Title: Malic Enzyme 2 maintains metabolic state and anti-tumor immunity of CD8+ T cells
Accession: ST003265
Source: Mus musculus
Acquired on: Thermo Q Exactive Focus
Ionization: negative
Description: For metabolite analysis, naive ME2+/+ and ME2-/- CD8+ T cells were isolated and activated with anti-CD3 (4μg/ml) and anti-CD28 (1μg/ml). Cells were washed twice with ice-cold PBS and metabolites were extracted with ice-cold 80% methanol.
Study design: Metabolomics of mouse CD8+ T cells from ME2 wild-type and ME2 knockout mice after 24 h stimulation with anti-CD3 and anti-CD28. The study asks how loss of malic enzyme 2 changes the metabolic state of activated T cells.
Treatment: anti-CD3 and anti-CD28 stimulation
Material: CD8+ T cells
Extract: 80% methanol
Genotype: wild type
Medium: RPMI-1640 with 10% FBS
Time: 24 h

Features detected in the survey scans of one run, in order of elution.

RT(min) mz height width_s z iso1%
9.57 116.035 2.4e5 10 - -
9.57 301.218 2.1e5 57 - -
9.57 323.024 1.9e5 8 - -
9.57 201.114 1.8e5 7 - -
9.58 167.021 1.4e6 15 1 5
9.58 102.020 1.1e6 13 - -
9.58 134.895 9.4e5 7 - -
9.58 136.892 2.8e5 17 - -
9.58 301.042 2.6e5 7 - -
9.58 255.982 2.1e5 8 - -
9.58 130.040 1.8e5 8 - -
9.58 207.976 1.6e5 9 - -
9.58 190.010 1.4e5 10 - -
9.60 121.030 1.3e6 20 - -
9.60 116.929 7.7e5 20 - -
9.60 165.020 6.2e5 16 1 11
9.60 156.913 3.6e5 18 - -
9.60 114.921 1.6e5 20 - -
9.60 146.961 1.6e5 7 - -
9.61 194.906 3.3e5 20 - -
9.61 158.911 1.9e5 27 - -
9.63 116.935 1.5e6 13 - -
9.63 269.249 5.9e5 48 - -
9.63 147.045 2.6e5 10 - -
9.63 236.953 2.0e5 9 - -
9.63 179.038 1.4e5 14 - -
9.63 128.039 1.3e5 10 - -
9.64 134.895 8.6e5 14 - -
9.67 127.002 2.4e6 8 - -
9.67 162.983 1.8e5 128 - -
9.70 73.030 5.3e5 23 - -
9.70 146.961 1.3e5 7 - -
9.72 203.083 1.7e6 16 1 15
9.72 171.103 4.9e5 6 - -
9.72 289.102 4.9e5 10 - -
9.72 102.056 2.8e5 75 - -
9.72 281.997 1.5e5 22 - -
9.72 183.963 1.4e5 16 - -
9.74 135.030 3.1e5 19 - -
9.74 79.957 2.9e5 18 - -
9.75 227.202 1.6e6 62 - -
9.75 172.958 4.6e5 13 - -
9.75 211.002 2.4e5 11 - -
9.75 273.125 1.5e5 8 - -
9.77 139.026 1.7e5 11 - -
9.77 329.095 1.6e5 8 - -
9.78 229.135 9.5e5 9 1 13
9.78 271.005 5.9e5 15 - -
9.78 181.966 4.0e5 11 - -
9.78 373.085 2.7e5 9 1 18
9.78 236.079 2.2e5 9 - -
9.78 269.965 1.3e5 12 - -
9.80 208.985 6.3e5 24 - -
9.80 147.045 5.5e5 16 1 12
9.80 182.032 5.0e5 11 - -
9.80 138.020 4.1e5 90 - -
9.80 88.040 2.0e5 61 - -
9.81 119.017 1.5e6 27 - -
9.81 146.966 1.2e6 13 - -
9.81 176.984 4.4e5 17 - -
9.81 246.075 3.1e5 14 - -
9.81 191.995 1.7e5 19 - -
9.81 232.060 1.5e5 14 - -
9.83 181.966 4.1e5 6 - -
9.86 116.935 1.6e6 16 - -
9.86 242.177 1.8e5 73 - -
9.89 106.041 1.0e6 5 - -
9.90 171.103 5.0e5 38 - -
9.90 141.924 3.1e5 227 - -
9.90 242.079 1.8e5 14 - -
9.92 73.030 6.5e5 12 - -
9.92 279.233 4.7e5 221 - -
9.92 448.039 1.7e5 9 - -
9.93 286.025 3.2e5 9 - -
9.93 226.004 2.6e5 10 - -
9.93 297.014 2.6e5 11 - -
9.93 227.961 2.1e5 9 - -
9.93 129.033 1.9e5 8 - -
9.93 311.169 1.4e5 72 - -
9.95 210.039 1.8e6 9 1 8
9.95 185.994 9.8e5 7 1 7
9.95 121.030 9.5e5 8 - -
9.95 196.023 7.0e5 10 1 9
9.95 143.108 4.4e5 56 - -
9.95 281.112 3.1e5 11 - -
9.95 308.099 2.9e5 9 1 19
9.95 426.057 2.6e5 8 1 30
9.95 452.067 2.2e5 7 - -
9.95 207.976 2.1e5 13 - -
9.96 127.001 1.9e6 16 - -
9.96 275.032 1.4e6 10 - -
9.96 199.171 1.3e6 62 - -
9.96 171.139 1.0e6 38 - -
9.96 301.042 5.3e5 9 1 10
9.96 232.021 4.2e5 12 - -
9.96 430.085 3.9e5 7 1 18
9.96 323.024 3.7e5 10 - -
9.96 295.034 2.0e5 8 - -
9.96 581.110 1.5e5 6 - -
9.98 150.017 7.2e5 12 - -
